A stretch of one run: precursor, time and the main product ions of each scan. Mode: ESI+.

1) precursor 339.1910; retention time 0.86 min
```text
55.0552   78
70.0658   102
72.0816   45
84.0814   132
86.0971   94
101.0599   42
110.0607   66
111.0447   44
129.1027   50
130.0862   44
239.1391   51
269.1830   50
321.1827   41
339.1923   999
```

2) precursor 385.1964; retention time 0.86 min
```text
70.0658   151
72.0814   68
84.0814   95
112.9184   52
116.0701   52
161.1560   52
223.1083   98
275.3467   60
307.1677   56
309.2920   65
313.7990   55
349.1760   67
367.1860   116
385.1983   999
```

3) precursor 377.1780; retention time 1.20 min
```text
70.0657   213
72.0814   63
84.0815   147
86.0970   113
110.0722   81
116.0708   87
129.1025   69
131.8516   67
136.0762   87
147.8750   60
217.9011   61
238.0201   85
309.3209   98
377.1766   999
```

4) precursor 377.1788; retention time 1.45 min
```text
70.0658   88
84.0815   105
116.0711   101
120.0812   71
130.0870   53
184.0432   50
228.2833   48
375.4114   54
377.1778   999
```

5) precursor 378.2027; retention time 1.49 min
```text
70.0661   114
72.0815   97
84.0813   74
86.0971   90
116.0709   66
133.0767   67
136.0759   102
235.1447   65
309.3126   103
378.2041   999
```

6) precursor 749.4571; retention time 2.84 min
```text
70.0660   114
84.0817   81
86.0974   141
110.0721   84
112.0151   72
120.0816   127
173.0707   67
180.1020   123
191.8804   73
394.3074   77
459.1643   73
618.5878   79
737.1726   81
749.4615   999
```

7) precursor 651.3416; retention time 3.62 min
```text
55.0552   53
126.0919   89
180.1018   265
202.0850   88
220.0659   53
238.0753   424
256.0868   152
329.1861   75
331.1648   164
345.1497   159
359.1219   52
363.1596   999
381.1692   205
651.3493   187
```

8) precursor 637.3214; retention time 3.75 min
```text
124.0758   48
168.0659   54
180.1021   999
303.1703   227
343.1657   54
344.1738   64
345.1446   107
347.1605   260
468.2480   20
```

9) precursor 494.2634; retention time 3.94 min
```text
81.0703   23
83.0862   43
126.0921   40
147.1166   22
148.0734   213
168.1023   29
180.1021   75
202.0841   999
315.1685   138
327.1321   29
327.1683   458
396.3251   21
414.3357   67
```

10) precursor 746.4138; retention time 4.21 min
```text
124.0761   40
126.0917   26
127.8927   22
152.0709   51
164.0707   66
180.1019   999
303.1699   212
305.1852   29
317.1483   28
329.1500   221
330.1584   157
331.1648   185
454.2363   157
456.2484   91
```

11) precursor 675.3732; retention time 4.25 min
```text
126.0915   27
148.0734   164
190.0838   136
202.0841   289
240.0992   69
258.1102   662
281.1622   28
315.1681   385
327.1670   66
367.1645   32
383.1944   999
492.2474   97
617.3309   120
675.3728   28
```

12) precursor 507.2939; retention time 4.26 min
```text
55.0550   65
69.0706   75
81.0704   138
83.0861   84
95.0861   97
121.1011   75
126.0922   74
133.1014   67
136.1122   52
151.8288   57
166.0863   72
180.1015   126
507.2933   999
```

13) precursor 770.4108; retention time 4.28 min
```text
148.0736   303
176.0675   171
180.1022   108
188.0688   245
202.0839   517
281.1261   132
281.1606   85
315.1680   999
327.1685   296
353.1448   219
406.2132   55
465.2448   59
466.2347   146
478.2325   434
```

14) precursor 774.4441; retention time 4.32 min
```text
124.0760   42
138.0921   27
180.1021   999
192.1024   20
299.1759   37
303.1704   217
305.1859   25
345.1812   86
357.1811   369
358.1881   51
359.1969   131
482.2653   144
484.2810   137
```

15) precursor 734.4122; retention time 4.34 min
```text
74.0973   21
83.0861   24
126.0913   52
138.0551   20
140.0684   304
150.0545   42
180.1020   999
202.0848   21
273.1599   27
305.1866   54
317.1498   390
442.2343   259
```

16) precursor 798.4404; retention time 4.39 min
```text
123.0419   60
134.0964   85
148.0734   382
180.1024   163
202.0840   952
204.0999   486
216.0996   337
281.1628   86
315.1682   999
327.1683   274
337.1888   149
381.1783   261
494.2630   368
506.2625   238
```

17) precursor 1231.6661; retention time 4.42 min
```text
224.0597   91
242.0701   21
331.1325   119
349.1437   999
361.1425   26
367.1543   226
385.1437   97
456.2181   76
510.2280   95
635.3119   34
```

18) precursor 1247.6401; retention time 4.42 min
```text
180.1020   311
252.0320   20
329.0961   21
333.1270   64
347.1061   205
359.1056   223
364.1201   36
365.1161   999
366.1200   30
377.1159   61
472.1909   134
526.1993   48
651.2845   303
```

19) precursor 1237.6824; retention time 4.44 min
```text
148.0737   134
202.0844   531
212.0661   183
224.0664   881
315.1685   999
327.1674   198
337.1500   538
349.1471   115
482.1262   81
619.3394   92
641.3291   132
1141.8035   90
1161.4419   107
1223.6912   90
```

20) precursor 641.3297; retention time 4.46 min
```text
68.0629   38
90.9966   38
180.1025   127
212.0660   412
224.0659   999
315.1676   196
337.1497   793
349.1512   158
473.4640   48
641.3260   57
```

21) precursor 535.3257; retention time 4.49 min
```text
50.0586   48
72.0093   56
81.0705   73
107.0861   59
110.9080   50
180.1018   101
199.8459   55
277.1408   75
297.1659   79
332.0575   62
517.3152   120
535.3231   999
```

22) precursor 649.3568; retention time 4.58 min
```text
148.0734   256
158.0922   48
190.0847   138
202.0840   999
256.1669   49
281.1612   106
313.1524   196
315.1678   621
325.1525   137
327.1693   296
368.0606   50
492.2470   166
536.3420   65
617.3375   262
```

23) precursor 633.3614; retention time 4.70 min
```text
148.0734   455
184.0739   26
202.0840   999
216.0997   225
315.1680   644
327.1681   314
329.1837   519
341.1835   59
633.3637   53
```

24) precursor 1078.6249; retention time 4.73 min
```text
70.0661   64
79.0996   66
99.0060   65
110.9911   75
180.1019   999
303.1704   192
357.1816   176
482.2654   176
484.2800   252
592.9545   102
748.0325   86
```

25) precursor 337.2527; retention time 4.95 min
```text
93.0704   67
95.0861   82
107.0859   82
121.1015   96
159.1170   102
211.1486   113
213.1638   191
223.1479   96
227.1430   81
229.1593   77
267.2114   117
279.2103   84
319.2420   329
337.2502   999
```

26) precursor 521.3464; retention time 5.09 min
```text
66.0578   37
109.1016   53
119.0859   51
121.1510   41
261.1468   107
263.1620   76
281.1731   49
297.1682   140
521.3456   999
```

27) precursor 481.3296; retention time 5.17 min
```text
60.9068   54
67.0548   62
69.0705   81
81.0706   125
95.0859   177
97.1021   68
105.9656   59
119.0861   88
125.8703   83
147.1167   71
245.9805   75
463.2811   98
481.3332   999
```

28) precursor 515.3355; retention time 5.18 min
```text
57.0100   58
89.0603   175
114.1466   84
451.2975   450
515.3324   999
```

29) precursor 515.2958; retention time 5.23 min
```text
81.0704   46
89.0603   123
133.0856   115
323.2539   47
345.8839   56
391.2889   56
451.2967   999
464.0364   51
515.2943   819
```

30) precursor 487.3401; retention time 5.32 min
```text
64.9531   21
93.0714   26
109.1020   29
162.9094   24
166.2093   27
337.2715   159
465.0345   26
487.3396   999
```

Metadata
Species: Homo sapiens
Instrument: Q Exactive
Study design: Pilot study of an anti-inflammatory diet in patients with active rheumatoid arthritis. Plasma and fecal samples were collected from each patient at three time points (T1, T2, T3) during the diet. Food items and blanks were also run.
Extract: methanol-water (1:1)
Clinical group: rheumatoid arthritis
Material: feces
Treatment: anti-inflammatory diet
Time: visit T2
Method: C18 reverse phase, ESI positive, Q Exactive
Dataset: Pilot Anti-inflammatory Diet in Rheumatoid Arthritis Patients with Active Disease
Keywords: rheumatoid arthritis, diet
